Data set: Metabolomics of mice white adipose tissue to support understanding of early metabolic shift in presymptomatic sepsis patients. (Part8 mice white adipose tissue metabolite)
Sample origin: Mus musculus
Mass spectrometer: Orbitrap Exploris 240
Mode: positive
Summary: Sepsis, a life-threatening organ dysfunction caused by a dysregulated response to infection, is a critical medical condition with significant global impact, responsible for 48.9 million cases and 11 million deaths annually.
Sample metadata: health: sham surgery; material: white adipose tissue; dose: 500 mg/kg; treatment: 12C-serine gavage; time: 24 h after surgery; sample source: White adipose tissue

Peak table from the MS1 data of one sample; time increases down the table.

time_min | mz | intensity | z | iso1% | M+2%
10.90 | 699.267 | 2.9e5 | - | - | -
10.90 | 218.211 | 7.4e4 | - | - | -
10.90 | 125.032 | 6.4e4 | - | - | -
10.90 | 106.086 | 6.3e4 | - | - | -
10.91 | 701.408 | 1.8e5 | - | - | -
10.91 | 358.308 | 9.3e4 | - | - | -
10.91 | 193.122 | 7.8e4 | - | - | -
10.91 | 579.362 | 7.7e4 | - | - | -
10.91 | 155.047 | 6.8e4 | - | - | -
10.91 | 230.183 | 6.6e4 | - | - | -
10.91 | 177.112 | 5.7e4 | - | - | -
10.92 | 441.330 | 1.9e5 | 2 | 53 | -
10.92 | 503.887 | 1.5e5 | - | - | -
10.92 | 558.403 | 1.2e5 | - | - | -
10.92 | 291.232 | 9.8e4 | - | - | -
10.92 | 653.407 | 8.2e4 | - | - | -
10.92 | 702.537 | 7.8e4 | - | - | -
10.92 | 313.310 | 7.6e4 | - | - | -
10.92 | 97.101 | 7.2e4 | - | - | -
10.93 | 631.392 | 8.6e4 | - | - | -
10.93 | 119.086 | 8.0e4 | - | - | -
10.93 | 187.096 | 6.2e4 | - | - | -
10.94 | 507.794 | 8.4e4 | - | - | -
10.94 | 446.802 | 7.8e4 | - | - | -
10.94 | 760.463 | 6.7e4 | - | - | -
10.94 | 719.702 | 6.0e4 | - | - | -
10.94 | 532.710 | 5.9e4 | - | - | -
10.94 | 143.107 | 5.8e4 | - | - | -
10.95 | 540.447 | 4.4e5 | 1 | 31 | -
10.95 | 620.404 | 2.8e5 | 1 | 27 | -
10.95 | 820.599 | 1.1e5 | - | - | -
10.95 | 419.818 | 8.8e4 | - | - | -
10.95 | 193.970 | 8.8e4 | - | - | -
10.95 | 281.912 | 7.2e4 | - | - | -
10.95 | 533.341 | 6.8e4 | - | - | -
10.95 | 150.112 | 6.8e4 | - | - | -
10.95 | 326.147 | 6.1e4 | - | - | -
10.96 | 399.358 | 4.7e5 | 1 | 27 | -
10.96 | 421.340 | 1.1e5 | - | - | -
10.96 | 327.078 | 7.3e4 | - | - | -
10.96 | 580.416 | 7.0e4 | - | - | -
10.96 | 244.227 | 6.1e4 | - | - | -
10.97 | 397.304 | 1.1e5 | - | - | -
10.97 | 491.309 | 1.1e5 | - | - | -
10.97 | 514.377 | 9.2e4 | - | - | -
10.97 | 190.988 | 8.6e4 | - | - | -
10.97 | 695.499 | 7.9e4 | - | - | -
10.97 | 585.440 | 6.5e4 | - | - | -
10.97 | 207.174 | 5.4e4 | - | - | -
10.99 | 685.436 | 3.4e5 | - | - | -
10.99 | 661.312 | 2.8e5 | - | - | -
10.99 | 776.573 | 1.8e5 | 1 | 47 | -
10.99 | 468.289 | 1.2e5 | - | - | -
10.99 | 185.154 | 7.0e4 | - | - | -
10.99 | 445.288 | 5.9e4 | - | - | -
10.99 | 181.987 | 5.9e4 | - | - | -
11.00 | 115.039 | 1.2e5 | - | - | -
11.00 | 691.350 | 1.2e5 | - | - | -
11.00 | 700.263 | 1.2e5 | - | - | -
11.00 | 469.295 | 9.6e4 | - | - | -
11.00 | 479.371 | 7.1e4 | - | - | -
11.00 | 431.777 | 6.5e4 | - | - | -
11.01 | 732.547 | 2.9e5 | 1 | 44 | -
11.01 | 492.364 | 1.3e5 | - | - | -
11.01 | 536.390 | 9.2e4 | - | - | -
11.01 | 687.439 | 9.1e4 | - | - | -
11.01 | 144.983 | 9.0e4 | - | - | -
11.01 | 213.160 | 8.6e4 | - | - | -
11.01 | 253.142 | 7.7e4 | - | - | -
11.01 | 89.964 | 7.3e4 | - | - | -
11.01 | 499.765 | 5.9e4 | - | - | -
11.02 | 365.303 | 9.4e4 | - | - | -
11.03 | 688.521 | 4.7e5 | 1 | 33 | -
11.03 | 255.232 | 3.9e5 | 1 | 21 | -
11.03 | 242.248 | 1.0e5 | - | - | -
11.03 | 85.101 | 8.3e4 | - | - | -
11.03 | 535.335 | 8.1e4 | - | - | -
11.03 | 136.990 | 7.8e4 | - | - | -
11.03 | 347.125 | 6.3e4 | - | - | -
11.03 | 207.159 | 5.3e4 | - | - | -
11.04 | 584.473 | 2.3e5 | - | - | -
11.04 | 237.221 | 1.7e5 | - | - | -
11.04 | 664.429 | 1.4e5 | - | - | -
11.04 | 470.351 | 9.6e4 | - | - | -
11.04 | 461.363 | 9.4e4 | - | - | -
11.04 | 231.232 | 8.4e4 | - | - | -
11.04 | 565.855 | 8.0e4 | - | - | -
11.04 | 75.811 | 7.4e4 | - | - | -
11.04 | 564.359 | 5.5e4 | - | - | -
11.04 | 196.126 | 5.4e4 | - | - | -
11.05 | 953.581 | 1.3e5 | - | - | -
11.05 | 248.258 | 7.5e4 | - | - | -
11.06 | 644.494 | 5.3e5 | 1 | 35 | -
11.06 | 485.306 | 4.0e5 | 2 | 91 | -
11.06 | 521.829 | 7.0e4 | - | - | -
11.07 | 496.384 | 1.6e5 | - | - | -
11.07 | 229.143 | 6.5e4 | - | - | -
11.08 | 463.293 | 1.3e5 | - | - | -
11.08 | 716.517 | 8.8e4 | - | - | -
11.08 | 571.429 | 6.3e4 | - | - | -
